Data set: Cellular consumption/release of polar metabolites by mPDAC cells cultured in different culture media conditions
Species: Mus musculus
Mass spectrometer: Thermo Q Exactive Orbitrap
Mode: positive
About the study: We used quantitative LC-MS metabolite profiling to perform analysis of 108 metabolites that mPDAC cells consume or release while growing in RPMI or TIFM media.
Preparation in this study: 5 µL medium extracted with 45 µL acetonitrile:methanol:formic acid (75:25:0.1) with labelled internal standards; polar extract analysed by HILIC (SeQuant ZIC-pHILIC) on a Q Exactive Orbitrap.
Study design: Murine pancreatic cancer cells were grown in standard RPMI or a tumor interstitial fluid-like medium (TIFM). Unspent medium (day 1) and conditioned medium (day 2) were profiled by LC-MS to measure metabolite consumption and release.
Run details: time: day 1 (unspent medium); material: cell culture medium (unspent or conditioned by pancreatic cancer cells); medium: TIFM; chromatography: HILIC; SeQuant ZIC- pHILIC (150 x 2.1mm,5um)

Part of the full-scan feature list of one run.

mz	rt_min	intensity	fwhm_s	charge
688.581	2.00	8.2e6	23	1
376.260	2.00	6.1e6	20	1
348.312	2.00	5.6e6	30	1
414.322	2.00	2.0e6	17	1
374.308	2.00	2.0e6	22	-
703.575	2.00	1.9e6	17	-
717.615	2.00	1.3e6	26	-
313.274	2.00	1.2e6	30	-
685.578	2.02	2.0e7	23	-
394.290	2.02	8.7e6	20	-
732.617	2.02	3.9e6	23	-
691.530	2.02	2.6e6	29	-
422.349	2.02	2.3e6	19	-
799.744	2.02	1.3e6	22	-
355.285	2.02	1.1e6	21	-
432.239	2.04	2.7e7	19	1
658.544	2.04	4.0e6	19	1
373.296	2.04	1.7e6	23	1
651.541	2.04	1.3e6	23	-
279.160	2.04	1.3e6	23	-
76.284	2.04	1.1e6	20	-
686.574	2.05	8.3e7	23	1
404.208	2.05	6.6e6	19	1
292.285	2.05	1.5e6	21	-
404.221	2.05	1.4e6	19	1
375.311	2.05	1.1e6	21	-
415.212	2.07	1.2e7	22	1
76.285	2.07	3.5e6	15	-
387.181	2.07	1.9e6	16	1
76.397	2.07	1.5e6	22	-
770.502	2.07	1.4e6	19	1
692.533	2.07	1.1e6	25	-
362.291	2.07	1.1e6	19	1
331.285	2.09	2.3e6	35	-
434.245	2.09	1.1e6	20	-
524.373	2.15	2.7e6	23	-
544.342	2.15	2.2e6	21	1
522.357	2.19	2.9e6	23	1
496.341	2.23	4.9e6	23	1
452.286	2.23	2.1e6	34	-
